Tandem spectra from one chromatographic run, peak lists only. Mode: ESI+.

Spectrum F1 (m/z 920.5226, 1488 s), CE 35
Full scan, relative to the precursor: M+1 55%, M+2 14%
413.347 140
444.162 159
454.764 255
505.703 151
588.195 123
661.725 140
671.905 113
691.965 844
714.078 109
734.874 134
736.628 162
743.779 230
744.980 159
753.623 348
758.229 454
763.357 287
771.957 117
781.138 112
807.375 89
810.954 667
826.149 107
848.598 1000
859.138 213
873.908 120
874.914 200
896.323 470
898.129 431
900.090 745

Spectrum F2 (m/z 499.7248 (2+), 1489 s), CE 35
215.102 200
233.325 190
240.977 118
319.407 138
337.200 132
342.804 201
353.877 114
409.059 322
412.718 131
417.142 254
426.340 126
427.395 239
453.789 192
454.992 241
456.188 116
457.651 129
463.465 136
466.919 195
467.953 173
469.325 412
470.159 299
478.697 1000
479.792 198
480.852 146
481.651 665
482.786 300
484.122 432
485.112 394

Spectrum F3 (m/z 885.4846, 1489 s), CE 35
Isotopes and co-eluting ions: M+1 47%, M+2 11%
253.229 77
255.095 11
271.244 132
283.345 19
379.325 28
397.329 105
415.146 203
433.087 31
543.245 16
577.239 149
578.649 30
579.287 74
669.281 10
687.318 15
705.339 16
721.301 12
723.240 1000
849.334 36
867.293 19

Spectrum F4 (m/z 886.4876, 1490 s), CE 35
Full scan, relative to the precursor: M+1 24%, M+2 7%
254.261 12
255.201 16
271.210 125
272.307 21
283.185 17
379.310 36
397.401 94
398.366 18
415.251 230
416.423 34
433.107 13
559.388 20
561.352 14
577.238 177
578.369 24
579.183 93
687.275 14
703.492 13
705.262 13
723.311 1000
724.366 174
739.219 18
849.198 31

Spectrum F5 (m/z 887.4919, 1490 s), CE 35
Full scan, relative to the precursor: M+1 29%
253.302 54
254.271 40
255.221 58
271.329 159
272.295 66
273.296 28
282.837 23
284.879 39
397.110 36
398.396 87
399.252 43
415.371 154
416.451 117
417.291 66
433.223 28
545.467 25
563.440 26
577.224 111
578.255 75
579.198 251
580.131 115
581.112 165
722.637 65
723.461 242
724.479 695
725.328 1000
838.236 79
851.134 39

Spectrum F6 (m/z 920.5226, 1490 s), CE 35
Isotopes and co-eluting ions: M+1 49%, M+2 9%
416.259 115
493.415 135
525.823 69
531.158 136
546.799 130
563.672 286
580.311 313
649.455 232
694.029 108
694.671 115
711.420 130
730.595 108
736.990 323
753.874 167
758.260 174
828.394 309
829.520 194
836.658 1000
837.298 226
842.473 106
849.598 102
870.496 88
873.838 603
894.778 239
902.086 167
904.255 96
909.223 471
911.281 392

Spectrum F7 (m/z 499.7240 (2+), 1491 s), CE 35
195.036 184
233.203 168
251.170 193
303.216 163
318.952 264
323.068 174
379.099 166
385.852 151
398.377 163
403.154 165
408.975 175
409.980 314
412.891 165
418.864 166
425.119 170
452.882 235
453.757 192
455.190 375
456.884 195
467.958 222
469.245 627
470.183 278
478.766 1000
481.088 563
481.954 394
482.983 304
484.028 438
485.054 517

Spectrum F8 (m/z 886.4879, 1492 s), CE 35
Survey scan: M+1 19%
253.195 76
255.290 10
271.265 94
283.348 19
379.297 27
397.445 79
415.219 238
416.196 13
433.207 25
577.292 161
579.039 108
687.167 11
705.180 16
723.289 1000
724.387 51
739.176 11
831.344 12
849.291 39
867.283 24

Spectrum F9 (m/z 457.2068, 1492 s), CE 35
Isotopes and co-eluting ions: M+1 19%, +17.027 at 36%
133.140 13
149.198 38
151.140 75
173.133 69
191.138 461
209.129 1000
394.982 66
396.986 11
421.204 172
438.231 42
439.015 145
440.868 126
441.923 56

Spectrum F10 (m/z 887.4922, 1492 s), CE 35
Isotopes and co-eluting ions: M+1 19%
253.268 104
271.099 114
272.196 78
273.165 54
361.805 26
380.237 31
395.373 29
397.361 48
398.372 74
399.307 29
415.323 125
416.360 126
417.325 91
561.828 25
577.154 55
578.240 126
579.375 100
580.302 63
581.278 116
706.348 30
707.295 43
723.343 234
724.271 1000
725.295 974
728.010 31
838.002 36
851.335 57
869.242 39

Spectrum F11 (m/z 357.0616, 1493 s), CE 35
325.060 110
339.082 1000
341.007 148
343.029 19

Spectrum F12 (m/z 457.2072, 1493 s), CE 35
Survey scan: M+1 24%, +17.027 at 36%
133.146 14
135.180 31
149.109 36
151.134 82
163.130 50
173.215 47
191.160 487
209.113 1000
231.060 12
395.164 61
421.054 146
438.862 153
441.110 25
442.063 10

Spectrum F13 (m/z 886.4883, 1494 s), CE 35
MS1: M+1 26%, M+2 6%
253.228 73
255.313 12
271.281 128
283.356 16
379.231 36
397.234 125
415.240 218
433.274 32
559.263 20
577.258 160
578.428 26
579.262 93
705.195 14
723.283 1000
724.399 40
849.353 30
867.331 13

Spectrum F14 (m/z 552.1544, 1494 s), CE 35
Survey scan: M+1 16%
210.974 27
324.312 59
360.192 16
385.956 84
389.714 25
390.729 21
392.958 15
396.726 17
425.247 34
438.342 16
452.112 14
462.043 70
463.509 15
465.846 39
470.527 40
471.252 19
488.200 26
494.879 34
495.827 17
503.262 28
505.870 95
507.768 17
510.914 1000
520.995 18
527.269 19
533.134 28
534.221 47
542.570 14

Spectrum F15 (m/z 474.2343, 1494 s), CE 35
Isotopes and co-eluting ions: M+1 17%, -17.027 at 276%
195.224 524
252.237 154
305.905 142
308.254 237
330.378 152
334.130 225
345.069 180
349.868 133
352.141 138
368.176 184
385.452 190
386.976 445
400.098 237
412.400 276
413.665 417
428.023 613
430.051 576
430.925 143
432.921 362
442.040 122
444.223 129
455.950 1000
457.110 587
458.071 938
459.030 586
460.139 129
464.773 469
465.852 185

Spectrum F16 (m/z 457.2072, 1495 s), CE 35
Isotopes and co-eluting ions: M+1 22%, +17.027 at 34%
133.167 11
147.193 30
149.128 35
173.203 55
191.139 480
209.049 1000
394.998 46
421.101 130
438.892 159
441.000 20

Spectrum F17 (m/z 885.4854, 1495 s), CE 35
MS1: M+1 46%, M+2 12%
253.174 104
255.224 15
271.187 89
379.408 40
397.245 97
415.288 226
433.185 26
507.582 12
525.344 18
559.217 32
577.287 168
579.169 75
687.280 20
705.275 19
721.384 13
723.249 1000
831.450 19
849.371 55
866.905 21

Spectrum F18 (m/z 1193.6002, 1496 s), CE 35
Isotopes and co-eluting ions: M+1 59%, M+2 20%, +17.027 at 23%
1062.535 1000

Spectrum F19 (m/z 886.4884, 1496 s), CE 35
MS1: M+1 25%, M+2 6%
253.239 84
255.305 14
271.284 126
272.166 15
379.280 47
397.298 118
398.289 17
415.241 255
416.401 39
433.108 29
525.375 12
541.278 10
559.231 18
575.300 12
577.231 182
578.449 42
579.231 76
705.370 10
721.330 14
723.285 1000
724.312 238
831.324 11
837.255 13
849.382 25
867.276 19

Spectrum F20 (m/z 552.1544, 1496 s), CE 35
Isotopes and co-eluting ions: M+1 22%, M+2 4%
210.261 34
210.940 25
324.174 189
385.963 97
404.795 24
412.193 33
419.977 43
425.042 84
431.412 30
438.265 48
461.381 49
462.218 66
487.676 30
493.481 21
495.041 23
497.200 32
499.843 41
503.602 79
506.040 103
510.262 70
511.007 1000
516.241 49
521.023 23
533.507 28
534.182 51
539.704 34
541.995 48
545.410 21

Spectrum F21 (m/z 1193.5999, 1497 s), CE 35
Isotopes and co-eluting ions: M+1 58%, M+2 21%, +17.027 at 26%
619.224 1000
1063.754 448

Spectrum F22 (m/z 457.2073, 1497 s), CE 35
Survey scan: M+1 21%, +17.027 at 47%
133.117 13
145.076 12
147.107 33
149.145 36
151.108 54
163.198 39
173.172 67
191.158 482
209.151 1000
230.908 15
299.353 11
394.998 52
397.153 13
411.016 11
421.073 141
438.870 155
440.915 113
442.020 31

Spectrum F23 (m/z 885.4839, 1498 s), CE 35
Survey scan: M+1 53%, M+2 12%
253.261 87
271.218 127
283.303 24
308.990 14
379.329 37
397.419 106
415.211 188
433.105 17
543.317 12
559.103 11
577.264 149
579.202 110
669.216 11
705.323 15
723.354 1000
831.029 12
849.476 31
866.961 14

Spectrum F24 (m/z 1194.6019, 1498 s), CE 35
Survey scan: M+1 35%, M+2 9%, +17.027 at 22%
516.629 329
556.911 188
1050.340 478
1106.350 288
1108.250 268
1161.022 330
1176.560 1000

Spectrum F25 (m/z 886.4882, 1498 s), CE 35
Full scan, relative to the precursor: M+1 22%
253.224 107
254.163 16
255.254 27
271.188 188
272.158 30
273.219 15
283.256 16
379.467 25
397.238 115
398.302 66
415.198 222
416.352 96
433.236 42
434.285 27
543.196 15
559.051 41
560.385 28
577.237 194
578.303 56
579.087 119
580.057 45
705.269 23
706.304 22
723.278 1000
724.303 687
849.184 21
850.287 33
868.250 20

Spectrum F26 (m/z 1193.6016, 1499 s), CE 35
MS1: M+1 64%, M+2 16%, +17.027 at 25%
426.521 427
795.323 472
988.172 422
1023.290 436
1031.195 247
1086.773 466
1172.400 1000

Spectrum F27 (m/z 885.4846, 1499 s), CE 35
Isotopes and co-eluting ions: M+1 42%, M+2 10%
253.282 71
255.312 16
271.218 107
283.328 18
379.294 25
397.297 81
415.264 204
433.143 21
559.321 14
577.227 141
579.175 99
723.293 1000
849.323 33
867.276 20

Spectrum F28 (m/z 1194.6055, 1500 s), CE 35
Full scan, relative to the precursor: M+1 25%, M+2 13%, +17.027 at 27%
457.244 164
962.809 535
1114.566 441
1119.713 1000
1190.621 333

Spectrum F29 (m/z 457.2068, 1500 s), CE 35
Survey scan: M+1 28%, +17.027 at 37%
191.096 89
209.128 204
277.124 15
329.924 11
368.787 11
371.092 16
385.072 12
394.876 25
396.851 134
398.998 15
411.034 83
413.008 17
415.837 18
420.943 44
422.300 11
424.970 34
426.068 23
427.370 20
428.375 11
429.096 26
430.153 13
439.133 153
440.951 1000
442.093 225
443.075 20
446.504 10

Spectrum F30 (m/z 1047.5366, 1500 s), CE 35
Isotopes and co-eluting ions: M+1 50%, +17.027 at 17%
415.258 354
705.149 145
754.518 114
900.917 387
904.867 1000
947.103 167
956.048 291
974.598 390

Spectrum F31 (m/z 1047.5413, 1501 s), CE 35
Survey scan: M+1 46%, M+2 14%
415.165 175
799.318 958
869.465 384
873.705 213
884.900 706
885.778 155
916.783 532
927.408 346
948.748 700
978.690 91
985.709 173
1029.388 1000

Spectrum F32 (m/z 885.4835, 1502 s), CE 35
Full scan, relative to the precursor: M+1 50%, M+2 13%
253.211 70
271.267 102
273.083 13
283.260 16
397.358 115
415.277 249
433.240 24
559.370 13
577.246 140
579.102 116
613.450 14
669.339 11
723.176 1000
848.657 11
849.271 21
866.642 15
867.538 16

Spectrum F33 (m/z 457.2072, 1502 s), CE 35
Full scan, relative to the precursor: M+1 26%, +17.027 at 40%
163.080 11
191.079 79
209.082 100
309.217 33
336.132 16
337.229 19
369.193 11
380.748 15
390.222 13
395.048 22
396.921 121
398.065 29
398.769 28
399.372 29
400.181 19
410.920 88
411.966 31
421.067 55
425.031 20
428.668 43
429.688 20
436.221 11
438.958 292
440.962 1000
441.997 290
442.902 31
445.455 52

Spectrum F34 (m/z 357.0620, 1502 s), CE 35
325.085 105
339.061 1000
341.015 143
342.919 15

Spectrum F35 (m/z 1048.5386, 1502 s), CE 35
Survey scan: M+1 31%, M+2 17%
635.016 204
699.958 268
708.561 517
716.886 594
951.324 165
1026.055 1000
1029.835 621

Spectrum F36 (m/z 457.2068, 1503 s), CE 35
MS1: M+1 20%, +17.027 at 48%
191.240 174
209.092 78
231.199 13
292.163 13
295.189 14
308.049 23
327.154 13
329.103 16
344.331 14
368.210 15
376.436 19
382.103 23
395.017 37
396.929 59
397.888 13
399.017 14
410.967 83
413.048 13
415.013 17
421.123 193
424.948 16
430.821 14
438.884 688
440.426 73
441.048 1000
441.954 234
443.012 20
455.190 27

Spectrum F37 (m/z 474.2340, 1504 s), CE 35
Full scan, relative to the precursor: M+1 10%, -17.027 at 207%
191.216 57
194.968 36
290.116 63
308.025 75
331.988 43
347.775 62
351.778 46
368.228 65
368.831 58
382.310 43
385.170 80
386.249 83
388.097 65
411.123 38
413.786 61
415.077 52
417.350 57
427.168 43
428.177 107
432.351 62
433.066 111
439.324 40
442.809 45
450.858 42
454.039 76
455.864 232
456.843 1000
458.395 332

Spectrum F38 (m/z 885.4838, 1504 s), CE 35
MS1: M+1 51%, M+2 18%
253.191 63
255.051 12
271.231 176
283.345 24
379.333 45
397.228 118
415.253 292
433.380 24
559.610 16
561.338 11
577.225 151
579.198 122
687.350 14
705.130 18
722.752 113
723.410 1000
844.807 31
849.224 61
867.272 26

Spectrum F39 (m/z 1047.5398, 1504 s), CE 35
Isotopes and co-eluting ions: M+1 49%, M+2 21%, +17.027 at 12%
541.379 341
804.589 138
813.249 422
835.676 1000
868.405 301
917.194 300
965.838 470
973.152 244
988.085 289
1015.151 317
1024.077 114
1029.856 186

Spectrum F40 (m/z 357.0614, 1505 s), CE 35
325.068 102
339.076 1000
340.944 141
342.923 14

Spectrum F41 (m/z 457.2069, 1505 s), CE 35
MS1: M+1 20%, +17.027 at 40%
133.175 50
163.185 15
191.142 277
209.011 107
377.098 12
395.033 25
403.065 26
421.029 180
438.923 1000
440.087 13
440.929 66
441.988 38

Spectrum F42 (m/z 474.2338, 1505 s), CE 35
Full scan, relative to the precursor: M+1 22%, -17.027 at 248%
194.892 68
211.098 112
265.133 71
277.021 84
294.267 55
356.323 55
360.109 58
384.313 81
384.940 55
386.128 272
387.162 149
400.147 57
413.786 55
419.421 55
421.265 121
427.223 94
428.174 313
429.305 54
430.265 156
432.233 59
438.163 62
438.958 307
446.321 122
456.247 697
457.167 1000
458.059 201
459.056 148
464.976 67

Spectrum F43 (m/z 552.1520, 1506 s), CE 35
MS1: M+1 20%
324.174 558
344.040 70
384.094 68
385.905 476
389.288 79
412.309 93
420.209 107
425.119 85
452.387 76
454.884 104
461.946 209
465.917 140
467.190 150
470.516 96
485.190 76
495.003 168
498.522 84
500.238 115
503.602 172
505.906 597
511.001 1000
521.644 79
533.481 161
534.114 278
535.047 86
540.005 100
542.659 281
543.962 88

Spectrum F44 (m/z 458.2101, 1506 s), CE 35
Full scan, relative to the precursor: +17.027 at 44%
192.109 29
210.058 40
319.023 25
344.067 22
362.065 36
370.256 26
371.081 26
373.112 19
376.895 21
396.059 34
396.927 23
399.234 20
400.008 20
404.172 25
411.498 47
412.295 37
416.040 22
417.163 61
422.035 43
423.137 23
424.966 51
426.894 289
428.849 28
439.894 1000
441.968 689
442.860 307
443.898 38
450.438 45

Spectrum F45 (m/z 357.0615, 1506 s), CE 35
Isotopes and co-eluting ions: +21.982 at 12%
324.996 99
339.058 1000
340.978 134
342.818 16

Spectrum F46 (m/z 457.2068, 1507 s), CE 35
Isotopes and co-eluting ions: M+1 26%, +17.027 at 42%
133.142 68
173.136 21
191.169 180
209.077 88
217.041 12
308.125 32
323.006 20
337.124 19
350.966 11
366.831 18
377.030 14
395.039 12
396.891 61
397.807 24
403.164 21
410.166 35
411.168 22
421.053 174
426.045 14
426.921 14
427.785 11
438.903 1000
439.880 24
440.935 899
442.054 196

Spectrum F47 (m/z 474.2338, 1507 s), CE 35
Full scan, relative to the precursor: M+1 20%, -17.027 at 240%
209.141 59
261.257 53
303.076 64
312.257 128
326.034 62
331.307 105
337.959 51
341.384 55
347.138 51
368.263 77
386.208 202
387.198 97
415.185 174
421.990 52
422.964 53
428.105 263
430.152 75
431.927 63
438.657 193
442.155 53
443.746 57
447.111 70
452.499 138
456.094 381
457.044 1000
458.048 74
460.134 60
464.857 127

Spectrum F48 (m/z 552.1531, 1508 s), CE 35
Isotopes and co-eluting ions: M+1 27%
211.261 141
324.292 550
325.255 157
368.255 99
385.987 670
398.880 138
404.124 81
420.099 219
461.001 85
462.133 81
467.071 116
470.168 298
474.954 82
485.447 112
494.964 89
497.953 109
498.781 99
503.693 110
505.904 468
507.310 86
510.898 1000
516.118 109
519.624 131
520.573 85
533.940 336
535.455 80
536.333 169
537.015 108

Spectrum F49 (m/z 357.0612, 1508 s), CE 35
324.983 97
339.080 1000
340.985 125
342.979 11

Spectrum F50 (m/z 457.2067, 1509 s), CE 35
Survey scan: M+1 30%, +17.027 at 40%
208.998 82
311.355 11
328.296 17
344.352 12
395.057 11
396.017 16
397.024 90
398.118 22
399.076 37
402.740 12
406.160 13
411.021 93
413.168 24
421.132 64
424.972 35
426.051 18
427.994 11
436.277 16
438.313 38
439.093 339
440.986 1000
442.023 198
442.962 20
448.922 27

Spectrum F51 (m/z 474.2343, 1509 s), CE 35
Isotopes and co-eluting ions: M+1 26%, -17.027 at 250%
204.121 165
265.207 158
312.296 501
316.770 170
345.178 151
368.349 176
385.444 318
386.126 403
387.045 387
388.276 171
403.194 109
410.946 102
416.353 125
428.110 352
429.298 131
430.232 330
430.935 103
432.799 282
433.930 96
438.741 92
439.825 92
446.378 211
452.948 117
456.172 933
457.103 1000
458.040 564
459.168 352
465.375 133

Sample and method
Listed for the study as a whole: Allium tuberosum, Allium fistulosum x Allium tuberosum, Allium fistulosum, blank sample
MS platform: LTQ-FT (Thermo Fisher Scientific)
Run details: organism: Allium fistulosum; cultivar: Nissatonegi; tissue: leaf
Project: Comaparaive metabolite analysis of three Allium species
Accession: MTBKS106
